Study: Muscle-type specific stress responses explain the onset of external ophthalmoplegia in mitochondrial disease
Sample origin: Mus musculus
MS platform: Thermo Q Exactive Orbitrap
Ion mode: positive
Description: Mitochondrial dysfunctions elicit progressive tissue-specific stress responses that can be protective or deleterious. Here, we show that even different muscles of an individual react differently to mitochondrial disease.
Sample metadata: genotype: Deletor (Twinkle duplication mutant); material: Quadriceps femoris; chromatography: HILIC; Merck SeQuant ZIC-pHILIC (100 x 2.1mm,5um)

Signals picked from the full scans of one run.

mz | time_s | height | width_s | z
62.982 | 191 | 1.3e7 | 7 | -
123.055 | 197 | 1.3e8 | 23 | -
128.954 | 200 | 5.8e7 | 15 | -
64.016 | 204 | 9.9e6 | 15 | -
83.060 | 204 | 5.7e6 | 35 | -
123.055 | 205 | 1.4e8 | 8 | 1
62.982 | 205 | 1.1e7 | 8 | -
62.982 | 211 | 8.9e6 | 11 | -
246.207 | 217 | 1.7e7 | 11 | 1
130.086 | 219 | 6.7e6 | 20 | -
202.180 | 220 | 1.6e9 | 6 | 1
123.055 | 220 | 4.6e8 | 5 | 1
69.045 | 220 | 3.6e7 | 3 | -
64.016 | 220 | 1.2e7 | 5 | -
260.186 | 220 | 7.9e6 | 6 | 1
175.048 | 220 | 7.7e6 | 5 | -
266.152 | 220 | 6.9e6 | 5 | 1
298.097 | 220 | 5.6e6 | 5 | 1
102.091 | 220 | 4.1e6 | 7 | -
229.155 | 220 | 3.9e6 | 5 | -
203.178 | 220 | 3.9e6 | 5 | -
124.053 | 220 | 3.4e6 | 6 | -
186.059 | 220 | 3.0e6 | 5 | -
148.097 | 221 | 2.4e7 | 7 | 1
130.086 | 222 | 2.0e7 | 6 | 1
69.045 | 224 | 3.1e8 | 3 | 1
106.972 | 224 | 2.9e6 | 49 | -
153.066 | 225 | 1.1e7 | 9 | -
246.170 | 225 | 1.1e7 | 8 | 1
128.954 | 226 | 6.9e7 | 21 | -
340.882 | 226 | 3.5e6 | 61 | 1
250.094 | 226 | 3.3e6 | 7 | 1
62.982 | 227 | 1.3e7 | 7 | -
62.982 | 229 | 1.3e7 | 5 | -
118.086 | 229 | 3.7e6 | 53 | 1
134.081 | 232 | 1.1e7 | 8 | 1
274.910 | 232 | 9.7e6 | 68 | -
62.982 | 233 | 1.3e7 | 6 | -
62.982 | 239 | 1.2e7 | 11 | -
128.954 | 243 | 7.2e7 | 14 | -
168.946 | 243 | 2.1e7 | 8 | -
251.160 | 243 | 6.7e6 | 13 | 1
62.982 | 246 | 1.3e7 | 5 | -
64.016 | 246 | 9.5e6 | 4 | -
232.155 | 247 | 7.0e7 | 13 | 1
144.138 | 249 | 3.3e6 | 11 | -
150.113 | 252 | 4.5e6 | 13 | -
64.016 | 254 | 9.4e6 | 7 | -
138.128 | 254 | 6.1e6 | 25 | 1
74.097 | 254 | 3.1e6 | 36 | -
220.118 | 257 | 4.6e7 | 16 | 1
242.100 | 259 | 1.5e7 | 16 | 1
144.138 | 261 | 9.6e6 | 12 | 1
64.016 | 263 | 8.8e6 | 14 | -
123.055 | 263 | 4.9e6 | 13 | -
276.181 | 264 | 5.3e6 | 16 | 1
62.982 | 267 | 1.1e7 | 9 | -
62.982 | 269 | 1.4e7 | 8 | -
128.954 | 270 | 6.1e7 | 15 | -
83.060 | 270 | 5.2e6 | 33 | -
123.055 | 270 | 4.5e6 | 19 | -
74.097 | 270 | 3.5e6 | 15 | -
106.972 | 270 | 2.9e6 | 8 | -
64.016 | 271 | 1.0e7 | 7 | -
268.104 | 275 | 2.8e7 | 15 | 1
215.139 | 279 | 4.4e6 | 18 | 1
168.946 | 287 | 1.5e7 | 43 | -
139.050 | 287 | 4.8e6 | 11 | 1
171.077 | 287 | 3.3e6 | 29 | 1
136.062 | 288 | 4.6e7 | 5 | -
128.954 | 290 | 5.1e7 | 21 | -
62.982 | 290 | 1.3e7 | 30 | -
83.060 | 290 | 5.3e6 | 21 | -
123.055 | 290 | 3.4e6 | 8 | -
136.062 | 291 | 6.4e7 | 9 | 1
114.066 | 291 | 4.4e6 | 6 | -
137.065 | 291 | 3.5e6 | 13 | 1
123.055 | 297 | 3.3e6 | 47 | -
218.139 | 301 | 2.5e7 | 16 | 1
64.016 | 304 | 6.8e6 | 6 | -
83.060 | 304 | 4.9e6 | 13 | -
114.066 | 305 | 3.2e8 | 9 | -
241.155 | 305 | 4.1e6 | 75 | 1
158.030 | 307 | 9.3e6 | 13 | 1
227.125 | 309 | 5.9e7 | 12 | 1
136.048 | 309 | 1.7e7 | 14 | 1
114.063 | 309 | 3.6e6 | 8 | -
229.155 | 310 | 3.6e8 | 21 | 1
115.070 | 310 | 1.5e7 | 15 | 1
115.063 | 310 | 3.8e6 | 17 | 1
62.982 | 311 | 9.1e6 | 7 | -
158.118 | 312 | 1.2e7 | 16 | 1
166.086 | 315 | 3.4e7 | 6 | -
62.982 | 317 | 1.0e7 | 6 | -
62.982 | 319 | 1.2e7 | 3 | -
64.016 | 319 | 9.1e6 | 21 | -
83.060 | 319 | 6.8e6 | 9 | 1
74.097 | 319 | 3.7e6 | 54 | -
212.095 | 323 | 1.0e7 | 21 | 1
250.043 | 323 | 6.4e6 | 19 | 1
166.086 | 325 | 1.5e8 | 16 | 1
242.114 | 325 | 1.2e7 | 22 | 1
210.050 | 325 | 8.2e6 | 20 | 1
120.081 | 326 | 2.1e7 | 17 | 1
62.982 | 326 | 9.5e6 | 8 | -
137.081 | 332 | 2.3e7 | 7 | -
114.066 | 332 | 7.7e6 | 8 | -
104.071 | 332 | 3.4e6 | 17 | 1
154.108 | 332 | 3.1e6 | 16 | 1
64.016 | 333 | 1.0e7 | 6 | -
62.982 | 334 | 7.4e6 | 5 | -
128.954 | 336 | 2.6e7 | 9 | -
159.063 | 336 | 1.8e7 | 12 | 1
202.217 | 336 | 8.0e6 | 24 | 1
303.122 | 336 | 5.7e6 | 15 | 1
289.041 | 336 | 5.5e6 | 15 | 1
119.070 | 336 | 5.1e6 | 14 | -
171.113 | 336 | 3.3e6 | 50 | 1
281.140 | 336 | 3.1e6 | 20 | 1
62.982 | 339 | 1.0e7 | 15 | -
64.016 | 339 | 7.2e6 | 21 | -
144.102 | 344 | 5.1e6 | 6 | -
128.954 | 345 | 2.3e7 | 14 | -
114.066 | 345 | 2.9e6 | 7 | -
114.066 | 350 | 3.0e6 | 15 | -
62.982 | 351 | 6.8e6 | 8 | -
144.928 | 351 | 3.4e6 | 35 | -
144.102 | 352 | 3.1e7 | 6 | -
269.125 | 354 | 4.9e6 | 9 | 1
262.165 | 355 | 1.6e7 | 19 | 1
62.982 | 355 | 6.5e6 | 8 | -
83.060 | 355 | 5.7e6 | 37 | -
137.046 | 358 | 4.0e8 | 8 | 1
144.102 | 358 | 6.1e7 | 6 | -
138.049 | 358 | 2.2e7 | 10 | 1
175.002 | 358 | 9.0e6 | 15 | 1
138.043 | 358 | 5.7e6 | 10 | 1
273.084 | 358 | 4.1e6 | 9 | 1
159.028 | 359 | 4.9e7 | 14 | 1
295.067 | 359 | 7.9e6 | 10 | 1
202.992 | 359 | 6.1e6 | 17 | 1
61.040 | 360 | 1.8e7 | 5 | -
181.010 | 360 | 1.3e7 | 14 | 1
144.102 | 361 | 6.7e7 | 6 | 1
74.097 | 361 | 3.1e6 | 74 | -
61.040 | 364 | 5.0e7 | 5 | -
76.076 | 366 | 6.0e6 | 15 | 1
61.040 | 367 | 1.6e8 | 5 | 1
64.016 | 367 | 6.6e6 | 15 | -
61.040 | 369 | 2.2e8 | 5 | 1
102.066 | 369 | 5.3e6 | 8 | -
61.040 | 372 | 2.8e8 | 8 | 1
102.066 | 373 | 7.0e6 | 12 | 1
176.066 | 373 | 3.0e6 | 12 | 1
132.102 | 374 | 1.2e8 | 8 | 1
86.096 | 374 | 1.7e7 | 10 | 1
121.072 | 375 | 2.6e7 | 19 | 1
64.016 | 375 | 6.4e6 | 5 | -
62.043 | 375 | 3.4e6 | 16 | -
61.040 | 376 | 2.7e8 | 9 | 1
61.041 | 379 | 5.9e6 | 5 | -
359.104 | 379 | 3.1e6 | 21 | 1
61.040 | 382 | 1.8e8 | 6 | -
61.040 | 385 | 1.6e8 | 6 | -
85.028 | 387 | 5.5e6 | 9 | -
61.041 | 387 | 3.6e6 | 17 | -
128.954 | 389 | 1.0e7 | 26 | -
226.105 | 390 | 4.3e6 | 17 | 1
204.202 | 390 | 3.7e6 | 20 | 1
204.047 | 390 | 3.3e6 | 14 | -
205.121 | 392 | 5.8e6 | 10 | -
204.123 | 393 | 1.8e9 | 17 | 1
85.028 | 394 | 7.5e6 | 10 | -
58.065 | 394 | 5.2e6 | 19 | -
83.060 | 394 | 5.1e6 | 28 | -
204.115 | 395 | 1.5e7 | 13 | 1
61.040 | 395 | 1.5e7 | 7 | -
204.110 | 395 | 5.1e6 | 14 | -
205.121 | 396 | 4.4e6 | 9 | -
204.131 | 397 | 1.2e7 | 16 | -
132.102 | 402 | 3.6e7 | 6 | -
144.928 | 402 | 7.0e6 | 21 | -
86.096 | 402 | 5.5e6 | 6 | -
127.073 | 405 | 1.1e7 | 14 | 1
130.086 | 407 | 5.3e6 | 7 | -
78.956 | 407 | 3.5e6 | 42 | -
299.172 | 409 | 7.5e6 | 16 | 1
137.046 | 409 | 4.2e6 | 5 | -
332.164 | 411 | 5.1e6 | 28 | 1
61.040 | 411 | 5.0e6 | 7 | -
130.086 | 411 | 4.9e6 | 27 | 1
118.086 | 412 | 3.7e8 | 14 | 1
132.102 | 412 | 1.0e8 | 15 | 1
86.096 | 412 | 1.6e7 | 15 | 1
83.060 | 412 | 4.2e6 | 7 | -
140.068 | 412 | 2.9e6 | 14 | 1
174.185 | 414 | 1.4e7 | 27 | 1
218.139 | 414 | 3.2e6 | 16 | 1
61.040 | 419 | 4.5e6 | 12 | -
104.053 | 419 | 3.5e6 | 5 | -
